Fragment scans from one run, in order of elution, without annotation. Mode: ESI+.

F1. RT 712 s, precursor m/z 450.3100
m=377.4106 h=111
m=390.2747 h=110
m=391.1827 h=96
m=392.2753 h=1000
m=394.1891 h=148
m=407.1157 h=97
m=408.1884 h=138
m=414.4470 h=88
m=432.2914 h=588
m=433.2985 h=229

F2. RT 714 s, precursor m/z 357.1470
m=245.1902 h=137
m=269.1214 h=109
m=297.2376 h=176
m=298.0884 h=121
m=299.2161 h=138
m=301.2318 h=793
m=311.3450 h=131
m=313.1181 h=106
m=339.2442 h=1000
m=340.2664 h=379

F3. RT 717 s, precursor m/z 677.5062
m=362.3658 h=56
m=426.2599 h=56
m=474.4482 h=189
m=538.4556 h=1000
m=539.4465 h=110
m=565.5112 h=650
m=572.4872 h=223
m=630.6093 h=158
m=643.6102 h=245
m=645.7083 h=174

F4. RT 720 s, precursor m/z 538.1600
m=149.0444 h=395
m=281.0502 h=258
m=283.0476 h=305
m=299.0609 h=481
m=301.0579 h=560
m=304.9032 h=247
m=322.9138 h=476
m=417.0334 h=417
m=419.8512 h=1000
m=478.8644 h=979

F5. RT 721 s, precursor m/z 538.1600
m=281.0322 h=88
m=283.1313 h=106
m=419.8082 h=46
m=478.0210 h=44
m=478.8845 h=79
m=505.2129 h=355
m=520.2452 h=83
m=521.1483 h=1000

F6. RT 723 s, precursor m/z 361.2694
m=141.1513 h=137
m=300.9303 h=70
m=308.2568 h=90
m=326.1942 h=461
m=343.1833 h=314
m=344.1815 h=1000

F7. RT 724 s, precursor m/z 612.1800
m=149.0445 h=704
m=221.0840 h=717
m=285.0090 h=931
m=286.0101 h=388
m=287.0067 h=671
m=299.0612 h=443
m=301.0587 h=382
m=355.0694 h=667
m=356.0705 h=376
m=357.0667 h=1000

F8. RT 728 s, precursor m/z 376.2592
m=292.2475 h=77
m=293.2138 h=737
m=302.2272 h=345
m=316.1996 h=92
m=331.2832 h=48
m=341.2435 h=115
m=358.2784 h=1000
m=359.1734 h=251

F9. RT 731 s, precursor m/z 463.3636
m=128.9534 h=1000
m=163.0696 h=61
m=228.7495 h=59
m=234.2717 h=53
m=235.1135 h=66
m=343.1312 h=127
m=354.1914 h=65
m=355.1937 h=100
m=357.1484 h=66
m=376.2595 h=572

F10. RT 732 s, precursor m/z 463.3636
m=128.9907 h=79
m=375.3727 h=61
m=376.2486 h=508
m=403.0762 h=154
m=404.2633 h=82
m=405.2616 h=93
m=418.9195 h=69
m=420.0665 h=62
m=445.2035 h=525
m=446.1673 h=1000

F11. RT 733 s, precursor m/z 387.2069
m=105.0697 h=724
m=175.0148 h=123
m=229.0981 h=369
m=231.0773 h=76
m=275.0677 h=66
m=285.1598 h=102
m=331.1295 h=1000

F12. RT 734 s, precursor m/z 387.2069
m=105.1183 h=139
m=229.1535 h=93
m=281.2086 h=118
m=285.2456 h=161
m=327.2007 h=70
m=331.1870 h=1000
m=351.3346 h=50
m=369.1784 h=181
m=370.2313 h=82

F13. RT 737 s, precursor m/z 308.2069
m=168.1156 h=85
m=207.0333 h=1000
m=210.0593 h=94
m=224.2070 h=216
m=225.2686 h=150
m=248.2279 h=94
m=248.9950 h=94
m=251.2932 h=113
m=290.3501 h=715
m=291.2277 h=286

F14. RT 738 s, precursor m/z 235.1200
m=135.1175 h=106
m=138.1452 h=147
m=153.1474 h=55
m=175.1608 h=94
m=178.2092 h=195
m=179.2115 h=108
m=189.2171 h=72
m=193.1558 h=138
m=217.1964 h=1000
m=218.0854 h=100

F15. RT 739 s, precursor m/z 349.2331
m=149.0846 h=198
m=233.1659 h=138
m=235.2402 h=75
m=237.2979 h=79
m=247.1261 h=66
m=289.1732 h=170
m=307.3154 h=67
m=313.3323 h=85
m=331.2513 h=1000
m=332.3014 h=133

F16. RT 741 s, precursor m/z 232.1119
m=125.0074 h=140
m=152.0845 h=187
m=158.1074 h=803
m=161.1563 h=154
m=164.0614 h=116
m=174.1502 h=319
m=197.2076 h=177
m=198.1493 h=121
m=214.2485 h=1000
m=215.1597 h=988

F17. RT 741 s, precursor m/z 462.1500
m=140.1428 h=527
m=141.1465 h=236
m=165.0311 h=450
m=322.2780 h=141
m=348.2854 h=246
m=349.2894 h=435
m=353.1875 h=1000
m=354.1909 h=686
m=405.1558 h=368
m=406.1612 h=236

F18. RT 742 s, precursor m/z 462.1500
m=348.3001 h=43
m=349.4139 h=123
m=353.2003 h=61
m=405.2481 h=95
m=406.2329 h=43
m=444.4068 h=184
m=445.1693 h=1000

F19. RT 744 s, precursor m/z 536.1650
m=149.0446 h=521
m=167.0550 h=188
m=221.0838 h=99
m=223.0630 h=99
m=281.0505 h=598
m=299.0612 h=1000
m=344.9758 h=236
m=359.0276 h=146
m=415.0357 h=465
m=476.8691 h=79

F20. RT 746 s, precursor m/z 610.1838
m=149.0446 h=164
m=221.0840 h=255
m=239.0944 h=158
m=281.0506 h=116
m=285.0091 h=296
m=299.0611 h=202
m=355.0694 h=1000
m=400.9840 h=92
m=415.0359 h=105
m=418.9944 h=67

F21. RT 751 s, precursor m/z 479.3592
m=391.2003 h=79
m=392.3206 h=1000
m=393.2357 h=47
m=397.2943 h=47
m=419.1901 h=259
m=420.1784 h=76
m=421.2999 h=115
m=443.4275 h=43
m=461.3461 h=407
m=462.2925 h=161

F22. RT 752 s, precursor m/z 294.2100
m=140.1153 h=113
m=180.1315 h=115
m=195.1320 h=194
m=210.2331 h=119
m=221.1043 h=460
m=222.1674 h=140
m=224.1230 h=238
m=237.1251 h=207
m=276.2105 h=890
m=277.1855 h=1000

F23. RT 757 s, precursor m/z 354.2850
m=103.0277 h=1000
m=175.0397 h=627
m=336.1960 h=246
m=337.2536 h=374

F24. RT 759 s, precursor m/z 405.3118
m=169.0664 h=226
m=170.0967 h=1000
m=247.2373 h=43
m=304.1672 h=106
m=345.1374 h=77
m=348.1638 h=58
m=349.1700 h=70
m=369.1985 h=53
m=387.2361 h=316
m=388.1253 h=142

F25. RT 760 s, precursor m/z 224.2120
m=124.0775 h=1000
m=138.1582 h=804
m=152.0943 h=940
m=152.9779 h=158
m=164.1989 h=96
m=165.1345 h=81
m=166.1125 h=103
m=167.1735 h=230
m=182.2086 h=99
m=206.2070 h=194

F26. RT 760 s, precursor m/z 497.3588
m=116.1067 h=435
m=128.9533 h=193
m=164.9218 h=54
m=165.0205 h=59
m=173.2083 h=52
m=182.1528 h=74
m=186.0584 h=67
m=334.3028 h=55
m=357.1464 h=306
m=497.3574 h=1000

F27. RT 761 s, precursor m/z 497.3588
m=357.1952 h=336
m=371.3170 h=107
m=437.2385 h=293
m=438.2225 h=131
m=439.2628 h=113
m=461.0837 h=201
m=465.9073 h=168
m=477.0094 h=149
m=479.4958 h=1000
m=480.3604 h=582

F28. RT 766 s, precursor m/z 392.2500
m=307.1843 h=55
m=308.1965 h=1000
m=374.2429 h=481
m=392.2530 h=513

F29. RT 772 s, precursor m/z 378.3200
m=145.0578 h=194
m=217.0381 h=51
m=289.2425 h=238
m=361.2864 h=1000
m=362.0133 h=41

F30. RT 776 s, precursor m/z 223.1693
m=123.0863 h=99
m=139.1719 h=145
m=140.1663 h=120
m=147.1416 h=102
m=165.1748 h=168
m=166.1451 h=151
m=195.2288 h=95
m=205.1338 h=1000
m=206.1415 h=151
m=207.0264 h=872

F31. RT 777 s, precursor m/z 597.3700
m=182.1120 h=441
m=216.1328 h=209
m=383.2566 h=1000
m=499.3646 h=317
m=512.2476 h=144
m=537.3257 h=109
m=537.9996 h=182
m=539.4974 h=129
m=553.1091 h=130
m=579.4860 h=382

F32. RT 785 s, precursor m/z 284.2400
m=166.1591 h=75
m=207.1675 h=83
m=224.2214 h=135
m=238.2444 h=112
m=239.2395 h=75
m=242.1784 h=71
m=243.0275 h=72
m=248.2398 h=137
m=266.1770 h=1000
m=267.2971 h=548

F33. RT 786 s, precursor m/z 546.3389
m=124.1117 h=373
m=170.1535 h=1000
m=171.1486 h=130
m=302.1954 h=199
m=407.2891 h=110
m=425.2996 h=756
m=456.3159 h=49
m=457.3260 h=375
m=485.3211 h=59
m=546.3373 h=249

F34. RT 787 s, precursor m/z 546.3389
m=170.2213 h=403
m=425.2839 h=842
m=456.4795 h=304
m=457.4092 h=1000
m=461.1686 h=216
m=483.4323 h=377
m=485.4098 h=493
m=486.4090 h=374
m=528.3079 h=661
m=529.3318 h=507

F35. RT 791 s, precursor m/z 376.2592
m=292.1441 h=106
m=293.1256 h=77
m=302.1877 h=54
m=315.9845 h=16
m=316.8996 h=14
m=340.1225 h=20
m=341.2611 h=29
m=358.2720 h=134
m=359.2137 h=63
m=376.2572 h=1000

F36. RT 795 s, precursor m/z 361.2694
m=141.1627 h=42
m=227.2312 h=48
m=300.8521 h=78
m=303.1096 h=72
m=326.1496 h=974
m=343.3353 h=423
m=344.1961 h=1000

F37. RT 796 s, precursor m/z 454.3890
m=383.3545 h=78
m=401.3533 h=360
m=418.3965 h=283
m=436.4090 h=1000
m=437.3282 h=57

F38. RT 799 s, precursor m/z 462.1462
m=421.1563 h=41
m=444.3027 h=341
m=445.1439 h=1000

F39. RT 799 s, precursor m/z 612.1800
m=149.0446 h=230
m=221.0841 h=330
m=239.0943 h=180
m=285.0089 h=290
m=287.0063 h=214
m=299.0616 h=182
m=301.0580 h=133
m=355.0695 h=565
m=356.0696 h=390
m=357.0668 h=1000

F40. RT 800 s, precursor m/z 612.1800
m=281.0628 h=47
m=355.0320 h=556
m=356.0025 h=367
m=357.0299 h=1000
m=373.1248 h=59
m=499.4012 h=41
m=577.3848 h=41
m=579.1007 h=141
m=594.3938 h=103
m=595.2975 h=88

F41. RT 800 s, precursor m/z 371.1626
m=116.9678 h=55
m=175.0150 h=31
m=195.0356 h=290
m=231.0783 h=22
m=259.0723 h=18
m=268.2628 h=37
m=268.9477 h=23
m=315.1348 h=304
m=329.0065 h=17
m=371.1624 h=1000

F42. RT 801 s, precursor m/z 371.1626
m=259.2213 h=95
m=268.2722 h=155
m=311.0861 h=72
m=315.1077 h=1000
m=329.1039 h=98
m=353.1846 h=199
m=354.2161 h=80
m=355.1680 h=54

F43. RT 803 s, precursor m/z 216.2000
m=112.0753 h=47
m=140.1424 h=44
m=156.1014 h=54
m=198.1847 h=1000

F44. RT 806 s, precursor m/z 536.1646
m=149.0445 h=511
m=167.0549 h=174
m=221.0837 h=109
m=223.0628 h=104
m=281.0504 h=550
m=299.0609 h=1000
m=344.9756 h=200
m=359.0276 h=151
m=415.0353 h=458
m=417.8558 h=108

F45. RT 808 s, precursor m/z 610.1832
m=149.0446 h=146
m=221.0839 h=254
m=239.0945 h=156
m=281.0505 h=123
m=285.0090 h=287
m=299.0610 h=209
m=355.0692 h=1000
m=400.9837 h=101
m=415.0353 h=101
m=418.9947 h=73

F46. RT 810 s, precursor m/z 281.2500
m=123.1106 h=61
m=169.1428 h=75
m=207.2584 h=86
m=223.2279 h=59
m=235.1586 h=106
m=238.2406 h=77
m=239.1375 h=59
m=245.2296 h=212
m=263.2343 h=1000
m=264.3234 h=70

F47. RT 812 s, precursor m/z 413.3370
m=281.2578 h=141
m=311.2615 h=127
m=313.2831 h=235
m=339.2036 h=115
m=353.0957 h=230
m=354.0565 h=131
m=355.1980 h=125
m=356.3238 h=117
m=395.2778 h=1000
m=396.2581 h=608

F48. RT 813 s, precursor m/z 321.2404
m=151.1740 h=93
m=177.1515 h=90
m=191.1543 h=89
m=195.2122 h=177
m=205.1809 h=110
m=235.1673 h=169
m=263.2893 h=126
m=285.2177 h=135
m=303.2500 h=1000
m=304.2191 h=98

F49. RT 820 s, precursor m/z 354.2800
m=103.0651 h=1000
m=175.0403 h=597
m=336.2073 h=177
m=337.2840 h=436

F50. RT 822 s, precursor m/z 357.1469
m=121.1276 h=109
m=219.1811 h=129
m=245.2066 h=133
m=255.2078 h=247
m=283.1845 h=289
m=297.2206 h=353
m=301.2877 h=146
m=339.1938 h=1000
m=340.1862 h=205
m=341.1547 h=132

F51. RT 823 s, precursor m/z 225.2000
m=105.1355 h=124
m=124.0738 h=93
m=125.1010 h=69
m=165.1063 h=84
m=168.1617 h=129
m=179.1339 h=107
m=182.1678 h=142
m=189.2155 h=62
m=207.1838 h=1000
m=208.1382 h=128

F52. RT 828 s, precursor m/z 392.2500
m=170.1413 h=76
m=290.1820 h=50
m=307.1844 h=94
m=308.1965 h=1000
m=374.2427 h=468
m=392.2525 h=568

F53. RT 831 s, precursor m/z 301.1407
m=138.1813 h=203
m=179.0949 h=301
m=217.1649 h=168
m=243.0980 h=313
m=245.1530 h=141
m=255.2087 h=304
m=257.1810 h=211
m=259.2294 h=202
m=264.3325 h=143
m=283.2321 h=1000

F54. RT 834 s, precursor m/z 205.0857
m=119.1164 h=141
m=130.1144 h=68
m=135.1086 h=424
m=145.0733 h=119
m=149.0099 h=1000
m=163.0601 h=582
m=164.0049 h=180
m=169.0533 h=146
m=187.0839 h=970
m=188.2126 h=198

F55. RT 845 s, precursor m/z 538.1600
m=149.0445 h=250
m=281.0504 h=201
m=283.0478 h=223
m=299.0609 h=336
m=300.0614 h=133
m=301.0580 h=378
m=322.9141 h=255
m=417.0336 h=381
m=419.8513 h=481
m=478.8647 h=1000

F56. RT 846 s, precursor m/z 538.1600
m=281.0491 h=87
m=282.0339 h=47
m=283.0395 h=112
m=477.9482 h=40
m=478.9509 h=68
m=505.1295 h=278
m=521.1056 h=1000

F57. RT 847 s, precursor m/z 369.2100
m=91.0541 h=257
m=149.0593 h=611
m=149.0957 h=230
m=191.1062 h=1000
m=205.1213 h=116
m=219.1372 h=386
m=231.0801 h=96
m=247.1325 h=212
m=327.0770 h=207
m=337.1210 h=381

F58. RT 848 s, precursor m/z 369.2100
m=149.0776 h=99
m=191.1117 h=98
m=247.1570 h=1000
m=295.2733 h=91
m=309.1247 h=118
m=313.2074 h=288
m=327.1877 h=63
m=337.1963 h=581
m=351.2690 h=714
m=352.2339 h=71

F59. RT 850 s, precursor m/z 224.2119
m=110.1446 h=224
m=124.0908 h=714
m=138.0449 h=546
m=140.1439 h=54
m=152.0784 h=1000
m=164.1405 h=61
m=167.0448 h=330
m=181.2007 h=62
m=206.1923 h=153
m=207.1124 h=128

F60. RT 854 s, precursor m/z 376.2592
m=194.9151 h=32
m=293.1378 h=96
m=302.1671 h=48
m=316.2165 h=45
m=320.1976 h=23
m=331.2827 h=29
m=341.2316 h=64
m=358.2457 h=200
m=359.1762 h=172
m=376.2633 h=1000

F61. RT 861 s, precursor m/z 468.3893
m=100.1119 h=41
m=117.0908 h=43
m=133.0856 h=697
m=177.1122 h=156
m=184.0730 h=1000
m=195.1225 h=45
m=199.1680 h=52
m=257.2487 h=56
m=283.1750 h=106
m=451.3648 h=53

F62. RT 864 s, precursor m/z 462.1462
m=444.3291 h=203
m=445.1652 h=1000
m=446.0356 h=45

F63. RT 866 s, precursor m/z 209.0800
m=149.0240 h=695
m=167.0017 h=349
m=191.0456 h=1000

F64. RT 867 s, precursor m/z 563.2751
m=321.2561 h=168
m=487.5454 h=349
m=503.3822 h=547
m=504.2217 h=226
m=505.3332 h=513
m=519.4442 h=255
m=531.5443 h=173
m=545.2584 h=1000
m=546.1946 h=498
m=555.4191 h=201

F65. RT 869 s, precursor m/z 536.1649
m=149.0446 h=503
m=167.0551 h=184
m=221.0840 h=102
m=223.0632 h=99
m=239.0945 h=71
m=281.0506 h=592
m=299.0612 h=1000
m=344.9759 h=224
m=359.0278 h=173
m=415.0357 h=486

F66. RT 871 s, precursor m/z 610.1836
m=149.0446 h=163
m=221.0840 h=253
m=239.0947 h=146
m=281.0506 h=123
m=285.0092 h=283
m=299.0613 h=209
m=355.0695 h=1000
m=400.9841 h=95
m=415.0355 h=101
m=418.9945 h=77

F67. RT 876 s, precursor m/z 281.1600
m=151.1158 h=114
m=181.1492 h=100
m=205.0928 h=181
m=206.0824 h=367
m=207.0998 h=862
m=224.1852 h=82
m=235.2756 h=107
m=245.2795 h=144
m=263.2147 h=1000
m=264.2210 h=137

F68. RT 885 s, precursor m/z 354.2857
m=103.0379 h=1000
m=175.0704 h=620
m=336.2330 h=170
m=337.2211 h=473

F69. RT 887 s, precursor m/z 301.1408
m=83.0434 h=146
m=187.1866 h=276
m=201.1452 h=179
m=240.2155 h=509
m=241.0789 h=281
m=245.1687 h=492
m=255.2612 h=202
m=259.1810 h=181
m=283.2640 h=1000
m=284.1613 h=234

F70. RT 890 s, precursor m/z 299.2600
m=199.0520 h=1000
m=215.1707 h=321
m=225.1078 h=150
m=239.1820 h=186
m=243.2006 h=403
m=257.1509 h=220
m=263.2783 h=147
m=271.3187 h=133
m=281.1587 h=558
m=282.2849 h=555

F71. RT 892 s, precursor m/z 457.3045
m=325.3189 h=126
m=357.2812 h=100
m=372.2007 h=463
m=373.2469 h=116
m=397.2323 h=338
m=399.3014 h=1000
m=400.0328 h=98
m=413.3405 h=93
m=439.3808 h=429
m=440.3896 h=277

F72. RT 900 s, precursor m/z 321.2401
m=95.0971 h=107
m=156.1904 h=107
m=163.1964 h=122
m=181.1632 h=136
m=195.1559 h=169
m=247.2596 h=90
m=261.2163 h=141
m=279.3406 h=148
m=285.2932 h=151
m=303.2390 h=1000

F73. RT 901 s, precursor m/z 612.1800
m=149.0445 h=250
m=221.0837 h=300
m=239.0943 h=165
m=285.0085 h=255
m=287.0062 h=196
m=299.0609 h=166
m=301.0583 h=164
m=355.0692 h=648
m=356.0695 h=384
m=357.0664 h=1000

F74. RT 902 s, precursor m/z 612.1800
m=281.0705 h=45
m=283.2136 h=50
m=355.1148 h=593
m=356.1524 h=391
m=357.1216 h=1000
m=371.2134 h=46
m=373.1292 h=76
m=579.3185 h=108
m=594.5514 h=53
m=595.3379 h=79

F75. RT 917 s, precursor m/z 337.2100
m=151.1234 h=68
m=177.2059 h=65
m=191.1685 h=72
m=193.1981 h=63
m=263.2620 h=58
m=277.2632 h=66
m=279.0206 h=77
m=281.1555 h=113
m=301.2248 h=212
m=319.2343 h=1000

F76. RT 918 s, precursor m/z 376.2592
m=98.1231 h=89
m=293.2227 h=218
m=316.0945 h=55
m=316.9753 h=61
m=320.1430 h=41
m=340.3279 h=47
m=341.2124 h=73
m=358.2921 h=1000
m=359.1649 h=409

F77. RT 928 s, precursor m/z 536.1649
m=149.0445 h=498
m=167.0551 h=169
m=221.0840 h=97
m=223.0630 h=93
m=281.0505 h=589
m=299.0611 h=1000
m=341.0166 h=70
m=344.9758 h=217
m=359.0277 h=153
m=415.0356 h=456

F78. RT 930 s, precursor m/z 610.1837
m=149.0444 h=154
m=221.0837 h=257
m=239.0942 h=157
m=281.0504 h=121
m=285.0088 h=286
m=299.0609 h=211
m=355.0691 h=1000
m=400.9838 h=93
m=415.0356 h=88
m=418.9942 h=76

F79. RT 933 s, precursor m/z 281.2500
m=181.2086 h=79
m=205.0377 h=68
m=206.1292 h=81
m=207.1101 h=248
m=221.2076 h=104
m=223.1270 h=84
m=235.2366 h=57
m=245.2121 h=247
m=263.2350 h=1000
m=264.2456 h=75

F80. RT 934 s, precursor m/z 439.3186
m=281.3150 h=91
m=351.2430 h=230
m=379.1397 h=521
m=380.1676 h=129
m=381.2597 h=159
m=383.2385 h=86
m=393.3517 h=122
m=395.3650 h=97
m=421.3510 h=1000
m=422.3953 h=360

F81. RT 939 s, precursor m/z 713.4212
m=159.0003 h=65
m=216.0637 h=1000
m=298.1923 h=492
m=416.2658 h=155
m=499.3336 h=994
m=500.3527 h=81
m=538.4338 h=69
m=581.4028 h=520
m=582.4673 h=76
m=695.3877 h=48

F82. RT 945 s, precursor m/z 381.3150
m=255.2346 h=122
m=259.2364 h=107
m=271.2559 h=68
m=321.1032 h=92
m=323.2011 h=93
m=325.2257 h=71
m=335.2538 h=99
m=336.3293 h=89
m=363.2887 h=1000
m=364.2569 h=143

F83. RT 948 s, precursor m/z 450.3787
m=145.0648 h=122
m=289.1273 h=181
m=361.2181 h=51
m=433.2920 h=1000

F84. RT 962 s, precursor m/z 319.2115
m=137.1220 h=182
m=179.1249 h=71
m=191.1705 h=97
m=197.1605 h=771
m=207.0880 h=168
m=263.1617 h=1000
m=273.3260 h=134
m=283.2940 h=82
m=301.2665 h=829
m=302.2053 h=111

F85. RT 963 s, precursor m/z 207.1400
m=91.0937 h=325
m=124.1217 h=187
m=129.0879 h=1000
m=134.9812 h=71
m=150.1871 h=163
m=151.0698 h=218
m=163.1759 h=74
m=165.1802 h=169
m=189.1400 h=481
m=190.0241 h=139

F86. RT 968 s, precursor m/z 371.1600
m=195.1333 h=289
m=249.2745 h=158
m=259.2062 h=310
m=268.2790 h=277
m=297.1983 h=193
m=311.2320 h=274
m=327.1761 h=120
m=329.0076 h=722
m=353.2101 h=1000
m=354.2417 h=163

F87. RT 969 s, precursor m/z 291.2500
m=89.0265 h=155
m=133.0415 h=257
m=151.0329 h=1000
m=229.1852 h=207
m=273.1437 h=166

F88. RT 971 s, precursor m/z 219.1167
m=91.0197 h=489
m=123.0998 h=101
m=131.1710 h=85
m=141.1262 h=427
m=145.1826 h=255
m=149.1029 h=214
m=159.0275 h=1000
m=173.0797 h=168
m=178.1145 h=356
m=201.1833 h=800

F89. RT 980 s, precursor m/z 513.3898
m=116.0396 h=1000
m=144.0831 h=152
m=198.1549 h=330
m=316.2636 h=344
m=438.3502 h=351
m=453.3170 h=138
m=455.3173 h=92
m=481.4632 h=74
m=495.3705 h=292
m=496.4582 h=161

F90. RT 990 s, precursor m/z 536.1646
m=149.0446 h=482
m=167.0551 h=175
m=221.0841 h=116
m=223.0632 h=95
m=281.0506 h=573
m=299.0612 h=1000
m=341.0168 h=62
m=344.9761 h=206
m=359.0280 h=147
m=415.0359 h=440

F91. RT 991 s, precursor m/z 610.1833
m=149.0445 h=165
m=221.0840 h=264
m=239.0945 h=167
m=281.0505 h=133
m=285.0091 h=306
m=299.0611 h=212
m=355.0694 h=1000
m=400.9840 h=99
m=415.0359 h=99
m=418.9945 h=84

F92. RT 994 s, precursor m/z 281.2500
m=155.1233 h=70
m=181.1868 h=86
m=206.1145 h=89
m=207.1208 h=136
m=221.1634 h=76
m=223.2802 h=61
m=235.2968 h=84
m=245.2078 h=224
m=263.2440 h=1000
m=264.1986 h=75

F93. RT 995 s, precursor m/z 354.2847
m=103.0335 h=1000
m=175.0748 h=688
m=336.3567 h=171
m=337.2912 h=393

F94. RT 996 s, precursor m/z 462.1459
m=444.2261 h=240
m=445.1783 h=1000

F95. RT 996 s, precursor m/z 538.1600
m=149.0446 h=412
m=283.0475 h=278
m=299.0610 h=410
m=301.0582 h=467
m=304.9035 h=255
m=322.9141 h=486
m=360.8382 h=260
m=417.0338 h=374
m=419.8515 h=1000
m=478.8649 h=992

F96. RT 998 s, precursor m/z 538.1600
m=281.0452 h=88
m=282.0079 h=42
m=283.0260 h=120
m=478.0379 h=47
m=478.8981 h=68
m=505.1550 h=352
m=521.1017 h=1000

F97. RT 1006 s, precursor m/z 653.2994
m=541.2256 h=183
m=579.2825 h=80
m=597.2924 h=1000
m=598.2575 h=50

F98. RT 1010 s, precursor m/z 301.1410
m=125.1331 h=344
m=134.9891 h=287
m=149.0942 h=274
m=151.1761 h=217
m=201.0962 h=522
m=203.0626 h=289
m=217.1468 h=223
m=240.2670 h=178
m=241.1300 h=177
m=283.2543 h=1000

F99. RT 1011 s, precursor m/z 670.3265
m=530.7357 h=199
m=585.1422 h=331
m=586.0458 h=256
m=607.3125 h=720
m=608.0880 h=174
m=610.5380 h=180
m=626.1429 h=177
m=635.3941 h=561
m=652.2535 h=851
m=653.4356 h=1000

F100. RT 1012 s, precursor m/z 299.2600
m=149.0585 h=349
m=199.0722 h=515
m=215.1445 h=232
m=243.1368 h=222
m=257.0193 h=312
m=268.2628 h=828
m=271.2819 h=1000
m=281.1912 h=315
m=282.1443 h=270
m=282.2491 h=224

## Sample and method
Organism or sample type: Homo sapiens
Mass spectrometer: LTQ Orbitrap Velos
Preparation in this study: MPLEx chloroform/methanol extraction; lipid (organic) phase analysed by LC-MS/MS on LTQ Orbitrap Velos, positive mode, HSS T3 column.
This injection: treatment: mock infection; material: primary human airway epithelial cells; extract: MPLEx chloroform/methanol, organic phase; time: 36 h; method: lipidomics, positive mode, LTQ Orbitrap Velos, HSS T3 column
Project: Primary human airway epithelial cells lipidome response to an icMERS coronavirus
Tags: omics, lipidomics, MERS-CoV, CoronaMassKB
